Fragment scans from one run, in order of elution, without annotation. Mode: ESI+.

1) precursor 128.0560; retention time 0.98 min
74.933; 263 | 85.066; 276 | 90.949; 157 | 96.032; 457 | 99.006; 174
99.032; 183 | 105.036; 999 | 105.100; 146 | 114.041; 113 | 115.008; 448
116.882; 59 | 117.054; 172 | 123.048; 211

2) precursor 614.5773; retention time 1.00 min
105.039; 448 | 154.075; 999 | 171.033; 426 | 191.056; 318 | 312.898; 263
318.912; 359 | 322.870; 311 | 337.901; 444 | 364.848; 344 | 374.879; 207
385.950; 296 | 387.274; 44 | 398.039; 281 | 422.032; 78 | 451.264; 55
462.017; 185 | 464.852; 240 | 465.003; 204 | 489.040; 163 | 500.171; 155
500.912; 244 | 501.053; 207 | 507.105; 400 | 547.533; 710 | 548.023; 592
579.829; 374

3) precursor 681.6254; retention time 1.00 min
112.989; 188 | 154.075; 999 | 155.078; 185 | 166.954; 89 | 175.032; 131
191.058; 115 | 209.068; 109 | 248.889; 123 | 300.845; 129 | 307.151; 271
308.144; 104 | 344.873; 126 | 373.922; 84 | 432.446; 137 | 527.124; 101
547.527; 548 | 547.959; 86 | 548.055; 114 | 549.034; 110 | 550.302; 117
556.523; 93 | 556.567; 112 | 557.041; 216 | 607.812; 92 | 610.093; 86
612.727; 128 | 614.556; 132 | 614.593; 135

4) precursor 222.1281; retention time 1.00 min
96.034; 365 | 107.035; 158 | 114.043; 123 | 125.154; 62 | 143.064; 166
154.073; 999 | 165.035; 462 | 177.054; 115 | 179.156; 113 | 184.970; 208
185.077; 90 | 185.980; 203 | 195.086; 112 | 197.250; 48 | 199.024; 73
205.066; 150 | 209.069; 194

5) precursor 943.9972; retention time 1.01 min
158.116; 130 | 568.509; 251 | 579.822; 111 | 630.408; 40 | 719.004; 123
750.984; 142 | 764.070; 50 | 769.417; 209 | 862.777; 180 | 928.779; 40
943.997; 999

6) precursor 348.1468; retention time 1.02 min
95.086; 296 | 146.139; 66 | 190.045; 220 | 192.068; 289 | 195.057; 227
208.057; 490 | 209.060; 300 | 210.066; 271 | 231.035; 380 | 244.117; 267
251.085; 322 | 257.112; 260 | 273.053; 370 | 274.904; 176 | 278.855; 70
300.895; 172 | 305.062; 252 | 306.910; 432 | 307.193; 73 | 313.211; 322
320.894; 223 | 321.023; 216 | 330.154; 117 | 333.018; 216 | 346.197; 263
348.142; 999

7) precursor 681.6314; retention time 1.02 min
154.075; 999 | 207.050; 103 | 249.878; 133 | 296.902; 55 | 307.129; 150
308.149; 130 | 323.902; 174 | 325.786; 62 | 454.889; 193 | 501.216; 62
508.520; 84 | 534.789; 85 | 544.953; 101 | 546.687; 106 | 547.533; 293
548.048; 84 | 548.246; 76 | 556.517; 255 | 557.029; 264 | 559.251; 95
586.321; 103 | 604.964; 92 | 613.773; 168 | 614.563; 130 | 615.095; 84
618.409; 90 | 677.987; 106

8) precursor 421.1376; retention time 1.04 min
157.080; 273 | 182.993; 153 | 191.064; 115 | 201.003; 113 | 207.024; 231
211.082; 86 | 240.923; 151 | 241.039; 187 | 256.902; 153 | 263.074; 159
285.071; 100 | 287.038; 285 | 287.080; 125 | 305.053; 999 | 306.051; 157
307.114; 203 | 308.201; 139 | 329.094; 100 | 330.093; 191 | 331.398; 54
377.135; 119 | 402.256; 107 | 402.950; 98

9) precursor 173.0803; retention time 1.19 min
99.005; 158 | 124.972; 207 | 131.074; 137 | 142.013; 266 | 142.987; 266
150.016; 181 | 154.057; 440 | 154.081; 251 | 162.111; 129 | 173.078; 999

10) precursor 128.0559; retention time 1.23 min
99.003; 475 | 104.973; 359 | 105.075; 364 | 105.097; 177 | 114.044; 999

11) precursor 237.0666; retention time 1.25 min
96.993; 201 | 131.003; 132 | 133.090; 201 | 144.002; 138 | 171.036; 158
173.047; 262 | 191.064; 181 | 196.922; 323 | 204.092; 175 | 207.019; 175
209.071; 300 | 219.053; 999 | 220.051; 108

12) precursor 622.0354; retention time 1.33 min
157.091; 108 | 249.059; 56 | 249.930; 66 | 268.878; 65 | 283.077; 89
325.224; 37 | 351.957; 61 | 372.439; 30 | 392.956; 69 | 397.961; 68
398.867; 102 | 422.802; 18 | 432.848; 35 | 455.986; 144 | 477.988; 117
487.149; 74 | 528.298; 72 | 548.894; 53 | 604.775; 57 | 605.995; 75
610.290; 51 | 622.032; 999

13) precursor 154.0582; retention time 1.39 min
110.032; 53 | 111.036; 58 | 112.998; 64 | 119.036; 65 | 125.009; 90
126.060; 70 | 132.044; 198 | 134.986; 36 | 137.012; 61 | 148.999; 47
150.118; 11 | 154.058; 999

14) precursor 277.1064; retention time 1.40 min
131.067; 164 | 138.055; 266 | 207.899; 142 | 212.927; 260 | 219.064; 317
225.071; 150 | 234.948; 314 | 235.947; 236 | 236.145; 175 | 236.946; 169
240.999; 142 | 248.942; 274 | 257.244; 177 | 266.949; 260 | 277.106; 999

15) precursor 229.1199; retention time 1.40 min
95.085; 292 | 114.104; 373 | 116.075; 388 | 117.077; 261 | 138.090; 273
165.105; 277 | 183.109; 999 | 184.120; 204 | 213.109; 338

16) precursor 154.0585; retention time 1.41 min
89.942; 35 | 106.991; 12 | 112.997; 32 | 119.005; 38 | 119.032; 16
131.970; 40 | 132.043; 63 | 136.071; 36 | 141.047; 51 | 142.984; 40
154.056; 999

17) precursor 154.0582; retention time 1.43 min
95.084; 72 | 106.999; 62 | 110.031; 176 | 119.035; 100 | 125.008; 74
131.979; 80 | 132.045; 341 | 141.051; 205 | 154.057; 999

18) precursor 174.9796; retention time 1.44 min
116.981; 193 | 132.040; 193 | 154.058; 641 | 154.078; 184 | 155.863; 76
156.980; 241 | 158.008; 241 | 174.982; 999

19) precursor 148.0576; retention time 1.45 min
84.960; 147 | 128.053; 270 | 131.999; 135 | 139.052; 999 | 148.057; 262

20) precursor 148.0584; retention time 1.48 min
96.031; 211 | 102.973; 43 | 105.035; 216 | 106.938; 209 | 112.981; 103
139.051; 999

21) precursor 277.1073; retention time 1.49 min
189.031; 346 | 211.997; 275 | 212.918; 119 | 234.954; 999 | 235.167; 329
237.064; 572 | 248.940; 265 | 252.929; 92 | 253.142; 146 | 257.243; 313
258.242; 464 | 258.988; 529 | 266.960; 400

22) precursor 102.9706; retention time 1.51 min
84.960; 999 | 88.022; 280 | 98.024; 391

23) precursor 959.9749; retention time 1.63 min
299.932; 224 | 349.969; 304 | 351.919; 309 | 417.474; 219 | 480.480; 176
619.660; 201 | 626.109; 148 | 647.235; 54 | 722.155; 173 | 808.292; 221
864.162; 233 | 890.902; 165 | 940.994; 133 | 957.978; 213 | 958.044; 201
958.219; 230 | 959.977; 999

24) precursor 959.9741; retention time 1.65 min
363.115; 148 | 370.821; 142 | 395.987; 212 | 476.962; 123 | 496.958; 117
498.468; 59 | 527.804; 146 | 565.975; 136 | 618.160; 204 | 696.701; 129
738.754; 53 | 764.268; 161 | 778.081; 106 | 835.668; 125 | 859.671; 193
885.601; 127 | 902.028; 68 | 916.240; 98 | 958.005; 460 | 959.971; 999

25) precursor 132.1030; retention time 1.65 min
86.096; 999 | 122.994; 355

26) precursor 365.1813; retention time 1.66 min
153.124; 76 | 167.068; 96 | 184.927; 16 | 185.115; 65 | 192.876; 61
205.087; 24 | 215.014; 16 | 259.118; 43 | 277.103; 103 | 303.083; 41
353.873; 76 | 363.166; 58 | 363.221; 60 | 365.178; 999

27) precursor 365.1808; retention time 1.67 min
145.068; 30 | 174.094; 80 | 209.037; 56 | 263.083; 40 | 277.098; 53
320.125; 11 | 322.867; 51 | 341.894; 68 | 363.127; 70 | 363.309; 50
365.178; 999

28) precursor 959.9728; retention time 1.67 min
148.172; 51 | 424.440; 418 | 658.019; 165 | 730.932; 279 | 747.117; 239
760.446; 60 | 845.745; 63 | 941.030; 262 | 958.000; 122 | 959.987; 999

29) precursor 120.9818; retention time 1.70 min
84.960; 999 | 88.024; 119 | 102.970; 328 | 120.981; 570

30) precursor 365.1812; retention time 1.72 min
111.045; 99 | 239.231; 98 | 251.085; 104 | 258.150; 91 | 292.923; 91
302.889; 77 | 305.048; 24 | 321.113; 116 | 324.168; 61 | 342.880; 89
347.021; 86 | 365.180; 999

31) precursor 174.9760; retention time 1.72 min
124.989; 43 | 154.058; 999 | 157.999; 106 | 163.018; 101 | 174.976; 253

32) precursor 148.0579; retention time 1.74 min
126.054; 146 | 138.015; 77 | 138.992; 150 | 139.052; 999

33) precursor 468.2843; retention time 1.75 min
95.097; 91 | 112.111; 107 | 175.126; 110 | 189.040; 112 | 193.049; 113
221.071; 83 | 229.078; 105 | 229.152; 122 | 230.141; 999 | 231.146; 331
231.170; 105 | 233.061; 127 | 239.148; 284 | 239.177; 176 | 293.113; 73
355.198; 79 | 361.919; 159 | 370.788; 132 | 370.919; 142 | 375.869; 41
379.814; 113 | 395.050; 66 | 424.015; 127 | 430.866; 101 | 446.859; 98
458.041; 108 | 468.282; 265

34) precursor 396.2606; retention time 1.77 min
123.084; 240 | 124.094; 196 | 133.085; 124 | 158.116; 999 | 177.108; 174
179.000; 129 | 181.034; 302 | 239.153; 955 | 240.148; 369 | 253.013; 171
263.041; 99 | 274.341; 300 | 280.191; 327 | 281.091; 203 | 294.866; 312
307.103; 248 | 323.206; 169 | 349.220; 107 | 351.135; 488 | 376.865; 183
393.283; 146 | 396.261; 619

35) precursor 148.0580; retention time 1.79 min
112.016; 91 | 117.038; 117 | 120.980; 100 | 123.026; 76 | 125.025; 120
130.013; 45 | 134.971; 99 | 139.051; 999 | 148.055; 632

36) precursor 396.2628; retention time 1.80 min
158.122; 774 | 159.118; 122 | 197.101; 166 | 215.101; 150 | 219.051; 127
239.145; 431 | 240.152; 417 | 254.179; 124 | 257.883; 162 | 299.902; 256
302.880; 188 | 307.108; 138 | 307.903; 178 | 308.115; 101 | 311.818; 66
313.206; 202 | 321.209; 108 | 321.861; 155 | 324.835; 171 | 347.187; 166
351.132; 999 | 352.139; 136 | 352.857; 162 | 353.133; 122 | 375.926; 157
379.053; 192 | 396.260; 279

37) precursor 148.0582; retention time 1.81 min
126.044; 385 | 130.983; 153 | 139.051; 999 | 141.102; 125 | 148.062; 364

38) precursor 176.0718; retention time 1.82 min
95.088; 140 | 128.955; 132 | 132.042; 249 | 134.044; 171 | 141.051; 313
145.053; 102 | 154.055; 184 | 154.074; 134 | 156.963; 94 | 159.973; 79
176.069; 999

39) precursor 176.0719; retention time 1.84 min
97.967; 18 | 106.994; 48 | 119.013; 44 | 154.058; 181 | 158.961; 42
176.071; 999

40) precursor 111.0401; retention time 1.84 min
79.019; 999 | 88.023; 679

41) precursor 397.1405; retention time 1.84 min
263.083; 96 | 281.091; 45 | 289.104; 44 | 307.105; 112 | 351.133; 999
352.138; 117

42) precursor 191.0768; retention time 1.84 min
125.984; 106 | 138.043; 107 | 143.998; 67 | 154.060; 105 | 155.001; 79
160.058; 217 | 162.006; 131 | 171.993; 59 | 173.015; 110 | 173.151; 81
175.030; 74 | 191.077; 999

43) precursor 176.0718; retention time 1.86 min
107.069; 19 | 112.996; 12 | 123.021; 18 | 132.044; 76 | 134.943; 16
139.955; 15 | 140.960; 21 | 141.049; 20 | 141.094; 14 | 142.984; 22
154.058; 262 | 156.959; 20 | 158.007; 15 | 163.063; 21 | 173.157; 20
176.070; 999

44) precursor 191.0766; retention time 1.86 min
84.961; 42 | 134.064; 78 | 138.043; 81 | 143.996; 214 | 154.054; 92
160.058; 175 | 162.116; 87 | 174.973; 97 | 191.076; 999

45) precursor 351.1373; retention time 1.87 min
101.061; 581 | 133.134; 574 | 182.082; 425 | 194.906; 468 | 206.884; 652
237.066; 390 | 256.149; 411 | 262.084; 559 | 263.074; 290 | 307.108; 999
309.130; 475 | 332.963; 361 | 333.051; 638 | 333.167; 567 | 334.905; 496
349.148; 758 | 349.186; 468

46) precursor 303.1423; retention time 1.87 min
164.073; 195 | 166.097; 175 | 173.014; 105 | 199.163; 81 | 212.912; 139
233.082; 79 | 247.044; 81 | 251.912; 166 | 252.055; 104 | 266.950; 108
270.917; 179 | 284.064; 70 | 286.275; 79 | 286.930; 87 | 295.087; 165
303.144; 999

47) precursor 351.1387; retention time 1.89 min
171.031; 60 | 188.068; 12 | 219.045; 66 | 219.065; 70 | 233.041; 95
238.088; 95 | 263.081; 160 | 263.175; 93 | 272.937; 77 | 287.078; 26
293.858; 60 | 300.906; 23 | 307.109; 126 | 308.199; 61 | 308.856; 62
309.199; 58 | 310.186; 77 | 332.961; 51 | 335.890; 97 | 349.139; 159
349.175; 69 | 351.144; 999

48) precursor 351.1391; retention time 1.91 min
185.007; 96 | 189.042; 108 | 191.057; 63 | 219.052; 150 | 223.097; 42
233.104; 90 | 237.060; 116 | 253.882; 81 | 263.084; 162 | 281.067; 36
289.088; 21 | 290.094; 100 | 296.834; 41 | 307.116; 130 | 309.153; 77
311.044; 48 | 313.057; 126 | 314.871; 65 | 332.210; 73 | 348.985; 121
349.124; 103 | 349.180; 97 | 351.138; 999

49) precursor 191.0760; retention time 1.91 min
100.985; 91 | 105.952; 120 | 108.088; 144 | 125.980; 149 | 138.043; 193
143.997; 342 | 149.941; 139 | 160.056; 999 | 162.008; 110 | 163.013; 139
181.041; 124 | 191.074; 808

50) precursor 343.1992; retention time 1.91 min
99.046; 144 | 163.095; 210 | 175.092; 183 | 184.108; 146 | 203.002; 219
214.193; 35 | 237.159; 169 | 247.121; 92 | 258.152; 133 | 303.040; 137
306.890; 185 | 317.200; 144 | 327.086; 117 | 341.218; 318 | 341.259; 92
343.194; 999

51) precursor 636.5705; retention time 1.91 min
154.062; 88 | 176.070; 999 | 177.079; 107 | 207.062; 80 | 233.013; 93
252.136; 77 | 281.088; 61 | 307.319; 51 | 446.875; 58 | 453.993; 61
463.035; 53 | 469.705; 71 | 474.850; 87 | 487.237; 102 | 488.805; 68
599.947; 47 | 633.872; 47

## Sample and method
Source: Homo sapiens
Instrument: maXis
Preparation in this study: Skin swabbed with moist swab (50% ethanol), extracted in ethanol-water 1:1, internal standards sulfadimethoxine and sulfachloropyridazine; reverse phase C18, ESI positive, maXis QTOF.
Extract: ethanol-water 1:1
Method: C18 reverse phase, ESI positive, maXis
Material: facial skin swab
Clinical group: healthy
Project: Shiseido skin samples
Tags: skin, beauty products
Accession: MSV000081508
